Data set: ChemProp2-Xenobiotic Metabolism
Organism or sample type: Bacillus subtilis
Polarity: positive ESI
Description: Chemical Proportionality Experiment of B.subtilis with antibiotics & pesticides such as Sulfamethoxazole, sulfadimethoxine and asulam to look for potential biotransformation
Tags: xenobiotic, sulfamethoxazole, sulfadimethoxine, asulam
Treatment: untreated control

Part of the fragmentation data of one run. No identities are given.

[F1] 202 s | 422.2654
57.0705   111 | 74.0971   1000 | 86.0969   123 | 105.0698   39 | 107.0423   26 | 128.9258   25 | 130.0375   27 | 130.1076   28 | 130.1191   28 | 204.1381   135 | 303.3322   117

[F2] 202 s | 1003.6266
74.0971   622 | 147.1849   105 | 183.1621   1000 | 185.1590   192 | 324.7803   64 | 395.8329   66 | 401.2928   268 | 403.2923   281 | 405.2863   63 | 853.3333   69 | 882.9937   69

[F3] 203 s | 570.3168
74.0971   719 | 75.0647   40 | 86.0965   39 | 96.0787   111 | 132.0552   1000 | 134.0526   205 | 154.0543   42 | 183.1622   125 | 205.1447   79 | 221.0257   46 | 221.0484   113 | 243.1179   41 | 303.3234   42 | 382.7122   40

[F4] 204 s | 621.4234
74.0971   1000 | 147.1857   99 | 183.1623   559 | 185.1593   133

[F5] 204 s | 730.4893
74.0971   1000 | 147.1857   153 | 183.1624   917 | 185.1595   182 | 292.2288   56 | 294.2249   31 | 401.2931   26 | 403.2923   24

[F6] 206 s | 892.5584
74.0971   712 | 147.1853   140 | 183.1622   1000 | 185.1595   122 | 219.7568   94 | 226.0808   20 | 292.2277   92 | 294.2260   30 | 303.3270   26 | 401.2935   193 | 403.2890   161 | 724.6582   28

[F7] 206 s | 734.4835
74.0971   1000 | 75.1003   32 | 147.1857   131 | 183.1624   554 | 185.1593   544 | 222.2038   38 | 294.2251   39 | 403.2889   31

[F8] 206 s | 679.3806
74.0970   575 | 96.0785   87 | 132.0552   1000 | 134.0525   203 | 147.1856   67 | 183.1630   149 | 185.1597   71 | 205.1441   162 | 217.9465   202 | 241.1197   118 | 243.1179   38 | 350.1877   69 | 352.1818   83 | 590.6661   34

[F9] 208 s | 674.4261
65.0038   31 | 74.0971   1000 | 103.0936   37 | 147.1855   143 | 179.1393   35 | 183.1625   758 | 185.1594   146 | 544.7473   38 | 561.4234   39

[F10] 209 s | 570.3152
74.0971   725 | 96.0786   161 | 132.0553   1000 | 134.0518   231 | 183.1615   75 | 205.1438   112 | 241.1210   88 | 491.5637   48

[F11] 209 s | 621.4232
70.0658   48 | 74.0971   1000 | 147.1857   98 | 183.1624   481 | 185.1592   127

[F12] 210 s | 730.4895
74.0971   1000 | 147.1857   140 | 183.1624   886 | 185.1593   186 | 292.2277   43 | 401.2950   25 | 403.2906   26

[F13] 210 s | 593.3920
74.0970   533 | 147.1861   56 | 183.1625   296 | 185.1595   75 | 260.7694   41 | 301.8959   50 | 303.3234   169 | 398.7522   55 | 593.3871   1000

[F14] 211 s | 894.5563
74.0971   793 | 147.1857   176 | 183.1624   1000 | 185.1592   315 | 264.0920   20 | 292.2290   50 | 294.2256   58 | 303.3394   55 | 401.2934   182 | 403.2918   266 | 405.2899   39

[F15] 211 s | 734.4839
74.0970   1000 | 75.1005   30 | 147.1855   134 | 183.1623   528 | 184.1652   31 | 185.1593   549 | 222.2049   26 | 294.2247   38 | 405.2879   23

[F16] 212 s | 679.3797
74.0970   699 | 75.1003   36 | 96.0787   89 | 132.0552   1000 | 134.0522   200 | 183.1624   235 | 185.1595   59 | 205.1441   157 | 207.1407   38 | 241.1202   128 | 243.1186   48 | 350.1872   78 | 352.1819   80 | 499.0381   37

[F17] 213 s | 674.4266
74.0970   1000 | 147.1859   152 | 183.1624   803 | 185.1601   154 | 217.0892   35 | 222.7616   66 | 348.6928   40 | 427.8946   39 | 438.8291   33

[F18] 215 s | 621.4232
74.0971   1000 | 147.1857   99 | 183.1624   547 | 185.1594   128

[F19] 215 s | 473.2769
57.0336   39 | 57.0706   97 | 70.0657   230 | 74.0971   1000 | 89.9006   56 | 116.0708   934 | 144.0445   463 | 164.8554   40 | 257.1270   190 | 303.3292   98 | 380.1607   42

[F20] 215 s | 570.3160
70.0655   65 | 74.0971   942 | 96.0788   155 | 132.0552   1000 | 134.0526   280 | 183.1620   145 | 205.1437   118 | 241.1205   58 | 243.1191   67 | 268.7232   60 | 283.1901   59 | 305.2076   54 | 309.7711   51 | 516.2474   49

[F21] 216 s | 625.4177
70.0660   20 | 74.0971   1000 | 75.1003   33 | 147.1858   93 | 183.1625   240 | 184.1647   21 | 185.1593   344

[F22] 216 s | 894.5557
74.0971   774 | 89.9618   26 | 147.1857   161 | 183.1624   1000 | 185.1593   300 | 292.2276   81 | 294.2241   67 | 303.3207   37 | 401.2950   174 | 403.2913   280 | 405.2889   45 | 605.9561   34 | 674.1459   27

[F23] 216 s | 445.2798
57.0705   77 | 74.0971   1000 | 91.0580   82 | 93.9731   56 | 130.0518   59 | 155.1176   151 | 157.9875   58 | 217.8515   443 | 240.1390   107 | 303.3298   138 | 309.1595   211

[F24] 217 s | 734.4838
74.0971   1000 | 75.1004   27 | 147.1858   132 | 183.1624   493 | 184.1661   23 | 185.1594   470 | 220.8094   24 | 220.8327   23 | 294.2258   35

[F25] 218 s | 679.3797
74.0971   638 | 96.0788   102 | 132.0552   1000 | 134.0520   188 | 147.1856   36 | 183.1626   224 | 185.1595   50 | 205.1429   165 | 207.1435   33 | 241.1212   125 | 243.1192   69 | 303.3326   70 | 350.1895   66 | 352.1826   72

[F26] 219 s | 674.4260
69.9617   37 | 74.0970   1000 | 147.1860   112 | 183.1624   807 | 185.1592   166

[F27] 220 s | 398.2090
70.0659   242 | 74.0970   166 | 170.0597   182 | 171.0222   99 | 219.1491   222 | 227.1531   150 | 229.1548   117 | 239.0847   57 | 239.1170   107 | 255.1490   1000 | 283.1426   79 | 372.8123   47

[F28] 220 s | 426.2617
59.0499   26 | 70.0658   1000 | 72.0814   99 | 74.0971   66 | 86.0968   116 | 101.0596   44 | 116.0713   56 | 215.0816   35 | 215.1392   287 | 260.1556   22 | 265.3188   22 | 267.1874   25 | 283.1448   29 | 303.3162   39

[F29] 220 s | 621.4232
74.0970   1000 | 147.1856   105 | 183.1623   575 | 185.1593   144

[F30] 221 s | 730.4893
74.0971   1000 | 147.1856   143 | 183.1624   880 | 185.1594   171 | 217.7812   21 | 292.2280   50 | 294.2251   27 | 401.2932   25 | 403.2902   23

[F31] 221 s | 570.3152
70.0658   38 | 74.0971   794 | 82.0673   38 | 96.0787   123 | 132.0551   1000 | 134.0526   250 | 147.1853   47 | 183.1619   147 | 205.1429   63 | 241.1188   42 | 243.1167   49

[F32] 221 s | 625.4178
74.0971   1000 | 75.1004   38 | 147.1856   95 | 183.1623   237 | 185.1594   328 | 442.7880   22

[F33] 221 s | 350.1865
74.0971   1000 | 96.0789   140 | 132.0554   565 | 305.1299   68

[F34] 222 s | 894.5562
74.0971   869 | 147.1857   193 | 183.1624   1000 | 185.1596   349 | 220.0712   68 | 292.2275   56 | 294.2242   74 | 297.1263   26 | 337.1954   26 | 401.2941   165 | 403.2912   247 | 405.2882   33 | 885.5805   32 | 885.7937   26

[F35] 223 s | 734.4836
74.0971   1000 | 75.1003   37 | 147.1857   126 | 183.1624   465 | 184.1656   21 | 185.1593   381 | 294.2254   25

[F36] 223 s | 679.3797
74.0970   593 | 96.0788   88 | 132.0552   1000 | 134.0522   210 | 147.1858   65 | 183.1629   207 | 185.1586   66 | 205.1436   160 | 217.7751   213 | 241.1208   106 | 243.1178   54 | 303.3140   37 | 350.1889   66 | 352.1818   60

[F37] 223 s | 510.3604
54.0363   25 | 74.0971   1000 | 79.9232   29 | 126.0060   25 | 147.1852   60 | 183.1621   344 | 219.8281   109

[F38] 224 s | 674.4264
74.0971   1000 | 98.0658   50 | 125.8871   57 | 147.1857   148 | 183.1625   733 | 185.1598   161 | 242.9017   47 | 303.3386   63

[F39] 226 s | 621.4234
74.0971   1000 | 147.1856   93 | 183.1624   513 | 185.1595   127

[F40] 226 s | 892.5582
74.0971   738 | 82.9368   22 | 95.8854   23 | 147.1853   156 | 183.1622   1000 | 185.1592   127 | 292.2292   74 | 401.2941   234 | 403.2928   148 | 590.5435   29 | 769.9725   26

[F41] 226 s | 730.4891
74.0970   1000 | 147.1856   137 | 183.1623   820 | 185.1593   155 | 292.2275   37

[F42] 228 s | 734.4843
74.0970   1000 | 75.1004   21 | 101.0602   57 | 147.1857   154 | 183.1622   556 | 184.1658   23 | 185.1592   504 | 186.1623   23 | 219.2591   58 | 294.2253   33 | 403.2951   24 | 405.2854   22

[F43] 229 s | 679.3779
54.9921   33 | 74.0971   664 | 96.0790   91 | 132.0552   1000 | 134.0520   209 | 147.1861   41 | 183.1628   198 | 185.1598   74 | 205.1444   159 | 241.1203   177 | 243.1175   69 | 303.3378   77 | 350.1868   117 | 352.1825   97

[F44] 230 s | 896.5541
71.9390   42 | 74.0970   1000 | 147.1853   167 | 183.1623   971 | 185.1593   542 | 221.1527   50 | 221.1738   96 | 223.1794   42 | 294.2251   94 | 401.2959   94 | 403.2906   307 | 405.2860   155 | 816.0737   53

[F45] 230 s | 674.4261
50.0593   39 | 59.0499   80 | 70.0657   67 | 74.0971   1000 | 81.9551   44 | 147.1856   98 | 183.1624   757 | 185.1598   121 | 223.1915   100 | 292.2256   47 | 323.0979   44 | 583.9713   44 | 666.2264   51

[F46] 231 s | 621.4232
74.0971   1000 | 147.1857   89 | 183.1624   548 | 185.1595   135

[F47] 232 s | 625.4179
74.0971   1000 | 75.1004   38 | 147.1856   99 | 183.1621   264 | 184.1647   26 | 185.1591   361 | 303.3069   44 | 303.3490   49

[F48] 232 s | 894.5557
74.0971   784 | 147.1856   139 | 177.8198   29 | 183.1624   1000 | 185.1595   333 | 218.2179   114 | 218.2444   59 | 292.2279   52 | 294.2261   35 | 303.3407   39 | 364.4487   30 | 401.2924   138 | 403.2929   232 | 405.2875   60

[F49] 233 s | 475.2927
57.0706   99 | 74.0971   1000 | 99.0076   57 | 144.0441   180 | 159.0913   103 | 257.1266   130 | 300.0987   52 | 303.3480   90 | 313.1379   67 | 351.2537   58

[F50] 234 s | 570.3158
74.0971   801 | 96.0789   141 | 127.0472   44 | 132.0552   1000 | 134.0522   215 | 183.1628   94 | 205.1437   116 | 218.9695   177 | 243.1176   47 | 253.0957   48

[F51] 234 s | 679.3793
74.0971   599 | 96.0790   84 | 132.0553   1000 | 134.0522   158 | 147.1852   47 | 183.1625   232 | 205.1446   182 | 207.1415   36 | 219.7823   99 | 241.1204   118 | 243.1182   53 | 350.1867   99 | 352.1844   76 | 370.0691   30

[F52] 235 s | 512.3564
74.0971   1000 | 147.1854   66 | 183.1623   295 | 185.1602   93 | 303.3232   34 | 482.6794   24

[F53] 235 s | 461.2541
57.0705   78 | 74.0970   1000 | 108.8705   35 | 110.1322   36 | 112.9328   36 | 122.0549   33 | 132.0551   182 | 134.0516   59 | 139.8615   32 | 303.3385   60

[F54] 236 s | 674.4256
57.0342   94 | 74.0971   1000 | 88.9639   49 | 139.1018   46 | 147.1854   128 | 152.1502   41 | 183.1624   816 | 185.1591   122 | 219.1865   149 | 219.2123   85 | 303.3249   44 | 672.8680   41

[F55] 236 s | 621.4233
74.0971   1000 | 147.1856   82 | 183.1623   445 | 185.1594   109

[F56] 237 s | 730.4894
74.0971   1000 | 147.1856   152 | 183.1624   898 | 185.1593   175 | 292.2279   47 | 294.2253   23 | 403.2912   21

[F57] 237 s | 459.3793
57.0705   59 | 74.0971   1000 | 132.0553   369 | 144.0820   58 | 153.9892   62 | 320.1571   64

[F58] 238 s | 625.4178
57.0707   23 | 74.0971   1000 | 75.1000   28 | 147.1856   102 | 183.1622   233 | 185.1592   331 | 221.1610   34 | 221.1823   35 | 245.8685   20 | 303.3290   24

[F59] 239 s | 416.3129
57.0705   126 | 74.0971   1000 | 86.0968   126 | 121.8376   21 | 184.1690   51 | 212.1646   28 | 218.9878   71 | 219.0137   47 | 283.1212   35 | 288.1528   36

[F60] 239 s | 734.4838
74.0971   1000 | 75.1003   25 | 147.1859   112 | 183.1624   436 | 184.1662   30 | 185.1594   414 | 219.2150   43 | 219.2406   28 | 294.2257   31

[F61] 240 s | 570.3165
74.0970   902 | 83.8906   42 | 87.0635   50 | 96.0788   152 | 105.9672   42 | 118.0367   52 | 132.0552   1000 | 134.0521   297 | 151.0251   43 | 183.1616   106 | 205.1452   105 | 241.1216   76 | 297.8132   43 | 303.0901   42

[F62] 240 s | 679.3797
74.0970   554 | 96.0784   82 | 132.0553   1000 | 134.0523   221 | 147.1849   50 | 183.1626   233 | 185.1593   48 | 205.1440   140 | 221.8383   37 | 221.8607   57 | 241.1205   124 | 243.1181   44 | 350.1854   89 | 352.1825   91

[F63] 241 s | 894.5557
74.0971   774 | 147.1858   166 | 183.1625   1000 | 185.1594   323 | 219.8097   59 | 219.8347   49 | 292.2287   91 | 294.2252   52 | 303.3354   28 | 401.2952   153 | 403.2350   44 | 403.2916   236 | 405.2886   30 | 604.8944   31

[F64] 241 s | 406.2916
74.0971   1000 | 75.1004   201 | 86.0960   57 | 144.0449   134 | 219.8599   160 | 219.8862   132 | 247.0983   67 | 263.1268   62 | 275.0886   76

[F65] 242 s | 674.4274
74.0971   1000 | 125.9002   45 | 147.1853   175 | 183.1626   836 | 185.1592   121 | 241.2997   42 | 303.3378   71

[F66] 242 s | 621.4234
74.0971   1000 | 147.1857   108 | 183.1624   540 | 185.1593   128 | 621.4147   23

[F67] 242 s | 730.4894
74.0971   1000 | 147.1857   137 | 183.1624   814 | 185.1594   173 | 292.2278   40 | 294.2261   22 | 401.2925   22 | 403.2886   21

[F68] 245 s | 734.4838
70.0657   51 | 74.0971   1000 | 75.1002   36 | 136.0756   24 | 147.1856   110 | 183.1624   481 | 184.1660   30 | 185.1595   457 | 217.1327   26 | 219.0888   54 | 294.2240   31

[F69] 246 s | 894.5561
74.0971   763 | 147.1859   145 | 183.1624   1000 | 185.1596   288 | 292.2278   73 | 294.2240   53 | 303.3240   59 | 312.6776   27 | 401.2939   169 | 403.2915   199 | 405.2872   32 | 473.6702   27 | 538.0333   28

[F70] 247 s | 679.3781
74.0971   650 | 96.0787   90 | 132.0553   1000 | 134.0524   191 | 147.1854   50 | 183.1627   221 | 205.1439   167 | 217.9533   60 | 217.9791   151 | 241.1206   141 | 243.1173   69 | 350.1862   80 | 352.1841   72 | 560.6676   37

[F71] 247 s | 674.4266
74.0971   1000 | 147.1854   154 | 183.1624   732 | 185.1590   153 | 257.8565   41 | 303.3309   85 | 329.8604   39 | 508.4911   44

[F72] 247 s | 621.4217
69.0446   41 | 74.0971   818 | 147.1857   85 | 183.1624   439 | 185.1593   113 | 621.4185   1000

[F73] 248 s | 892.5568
74.0970   720 | 121.0619   27 | 147.1859   162 | 183.1623   1000 | 185.1598   121 | 292.2274   54 | 303.3277   57 | 401.2944   203 | 403.2929   144 | 784.1829   30 | 845.9503   30

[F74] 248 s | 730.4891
74.0971   1000 | 147.1858   140 | 183.1624   881 | 185.1593   173 | 292.2276   54 | 294.2260   22 | 401.2933   27 | 403.2917   25

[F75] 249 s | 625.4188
57.0706   24 | 74.0971   1000 | 75.1003   43 | 111.8525   23 | 147.1857   66 | 183.1623   252 | 185.1593   356 | 218.8359   110 | 303.3395   32 | 468.5518   21 | 474.4271   21

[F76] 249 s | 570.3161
74.0971   758 | 96.0790   82 | 111.9730   47 | 132.0551   1000 | 134.0520   268 | 147.1858   65 | 183.1621   80 | 205.1453   97 | 220.2071   57 | 220.2298   157 | 232.8563   48 | 241.1214   67 | 243.1175   68 | 303.3337   47

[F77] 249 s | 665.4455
73.9367   57 | 74.0971   109 | 218.1222   179 | 218.1474   56 | 251.0811   35 | 251.9868   42 | 303.3107   48 | 303.3443   57 | 526.6498   42 | 601.4885   38 | 665.4449   1000

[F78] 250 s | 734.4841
74.0971   1000 | 75.1004   29 | 147.1859   146 | 183.1624   532 | 184.1658   32 | 185.1594   472 | 294.2256   38 | 303.3331   26 | 403.2898   22

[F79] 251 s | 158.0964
55.9350   21 | 57.0706   18 | 72.0814   86 | 78.9975   78 | 97.0081   272 | 102.0916   34 | 106.9923   197 | 113.0601   81 | 120.0240   18 | 125.0027   828 | 130.0649   29 | 148.0185   48 | 158.0965   1000

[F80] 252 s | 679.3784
74.0971   555 | 96.0788   96 | 132.0552   1000 | 134.0524   214 | 147.1853   73 | 183.1618   208 | 185.1593   54 | 205.1440   151 | 241.1212   141 | 243.1182   47 | 248.1971   34 | 303.3344   117 | 350.1847   98 | 352.1856   90

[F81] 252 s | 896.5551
74.0971   1000 | 147.1858   162 | 183.1626   874 | 185.1596   544 | 281.7612   54 | 292.2294   58 | 294.2242   77 | 303.3134   55 | 401.2945   59 | 403.2902   261 | 405.2866   107 | 836.1045   46

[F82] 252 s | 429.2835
69.9684   30 | 74.0973   80 | 82.0179   35 | 84.9364   38 | 138.9165   32 | 191.2358   34 | 303.3320   71 | 387.2345   129 | 424.2909   37 | 429.2827   1000

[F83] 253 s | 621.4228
74.0971   1000 | 147.1856   105 | 183.1623   544 | 185.1593   137 | 621.4180   111

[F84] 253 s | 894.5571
74.0971   741 | 134.8590   31 | 147.1856   141 | 183.1624   1000 | 184.1654   46 | 185.1594   328 | 216.9201   33 | 292.2271   54 | 294.2245   70 | 303.3312   78 | 401.2950   189 | 403.2914   301 | 405.2879   54

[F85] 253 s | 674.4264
70.0657   37 | 74.0971   1000 | 147.1858   122 | 172.9684   37 | 183.1625   752 | 185.1600   137 | 217.1092   41 | 218.2050   228 | 246.0780   36 | 303.3315   63

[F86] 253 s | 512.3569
74.0971   1000 | 147.1856   57 | 183.1620   243 | 185.1594   85 | 303.3254   40 | 315.8207   22 | 451.0367   25

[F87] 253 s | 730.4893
74.0971   1000 | 147.1857   122 | 183.1624   827 | 185.1593   161 | 292.2279   37 | 294.2249   22 | 401.2953   23 | 403.2929   20

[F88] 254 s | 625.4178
57.0705   29 | 70.0656   69 | 74.0971   1000 | 75.1003   24 | 147.1861   98 | 183.1626   267 | 184.1660   27 | 185.1594   352 | 218.9587   84 | 303.3244   23

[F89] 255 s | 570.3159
74.0971   800 | 96.0788   167 | 96.1087   50 | 132.0553   1000 | 134.0524   271 | 183.1623   105 | 205.1441   70 | 218.8461   202 | 395.0455   42 | 468.6991   43

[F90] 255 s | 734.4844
74.0971   1000 | 75.1003   29 | 147.1858   125 | 183.1623   486 | 184.1651   34 | 185.1594   509 | 186.1618   28 | 294.2245   30 | 303.3335   40

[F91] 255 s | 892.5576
64.0777   23 | 74.0971   735 | 147.1855   162 | 183.1624   1000 | 185.1592   156 | 292.1683   26 | 292.2273   107 | 303.3441   50 | 401.2935   266 | 403.2908   177 | 606.7988   25 | 850.9927   25
